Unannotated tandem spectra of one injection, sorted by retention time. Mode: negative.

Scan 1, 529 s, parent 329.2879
strong (>30%): 329.2893
medium (5-30%): 311.2796

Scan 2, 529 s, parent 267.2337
strong (>30%): 267.2312

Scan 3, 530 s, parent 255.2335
strong (>30%): 255.2332

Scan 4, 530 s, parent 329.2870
strong (>30%): 329.2892
medium (5-30%): 236.1041 313.2567
weak (<5%): 311.2812

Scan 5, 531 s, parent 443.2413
strong (>30%): 112.9846 365.1637 397.2750 398.2848

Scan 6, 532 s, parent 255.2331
strong (>30%): 255.2351
medium (5-30%): 106.1663 154.9462 238.2260

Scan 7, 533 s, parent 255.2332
strong (>30%): 255.2330

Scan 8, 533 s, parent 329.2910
strong (>30%): 329.2888
medium (5-30%): 313.2578

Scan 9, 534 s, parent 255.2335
strong (>30%): 255.2341
medium (5-30%): 206.9533

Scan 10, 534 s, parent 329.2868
strong (>30%): 329.2885
medium (5-30%): 311.2796 313.2580
weak (<5%): 269.2449 312.2844

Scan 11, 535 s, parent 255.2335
strong (>30%): 255.2333
medium (5-30%): 255.2006 255.2085

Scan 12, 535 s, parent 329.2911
strong (>30%): 329.2885
medium (5-30%): 311.2775
weak (<5%): 313.2566 314.2634

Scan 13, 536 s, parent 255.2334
strong (>30%): 255.2335
weak (<5%): 237.2224

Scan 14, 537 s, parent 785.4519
strong (>30%): 785.4521

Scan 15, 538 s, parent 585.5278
strong (>30%): 255.2331
medium (5-30%): 256.2362

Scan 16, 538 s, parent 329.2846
strong (>30%): 329.2881
medium (5-30%): 313.2585
weak (<5%): 104.0271 311.2816 312.2727

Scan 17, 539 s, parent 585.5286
strong (>30%): 255.2329
medium (5-30%): 256.2372

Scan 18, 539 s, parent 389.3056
strong (>30%): 345.3174 389.3094

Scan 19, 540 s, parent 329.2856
strong (>30%): 329.2886
medium (5-30%): 311.2769 313.2547
weak (<5%): 284.0344 314.2585

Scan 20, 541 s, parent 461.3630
strong (>30%): 461.3642
medium (5-30%): 255.2312

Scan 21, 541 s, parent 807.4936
strong (>30%): 807.4938
medium (5-30%): 355.1570

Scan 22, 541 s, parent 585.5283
strong (>30%): 255.2329
medium (5-30%): 256.2357
weak (<5%): 112.9855 257.2402

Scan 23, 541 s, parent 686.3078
strong (>30%): 134.8885

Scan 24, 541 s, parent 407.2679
strong (>30%): 389.2550 407.2646
medium (5-30%): 390.2584 391.2548

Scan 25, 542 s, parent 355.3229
strong (>30%): 355.3224
weak (<5%): 255.2310

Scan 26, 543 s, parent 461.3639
strong (>30%): 461.3629

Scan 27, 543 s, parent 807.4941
strong (>30%): 807.4920
medium (5-30%): 228.2037

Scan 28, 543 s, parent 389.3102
strong (>30%): 345.3175 389.3050

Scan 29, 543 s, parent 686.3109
strong (>30%): 641.5583

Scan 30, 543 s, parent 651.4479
strong (>30%): 119.0367

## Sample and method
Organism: Asparagopsis taxiformis
Mass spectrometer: Bruker timsTOF
Run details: material: gametophyte thalli; time: Winter; sampling year: 2021; month: 12; chromatography: Reversed phase; Phenomenex Kinetex C18 (50 x 2.1mm,1.7um); fractiontype: I'
Dataset: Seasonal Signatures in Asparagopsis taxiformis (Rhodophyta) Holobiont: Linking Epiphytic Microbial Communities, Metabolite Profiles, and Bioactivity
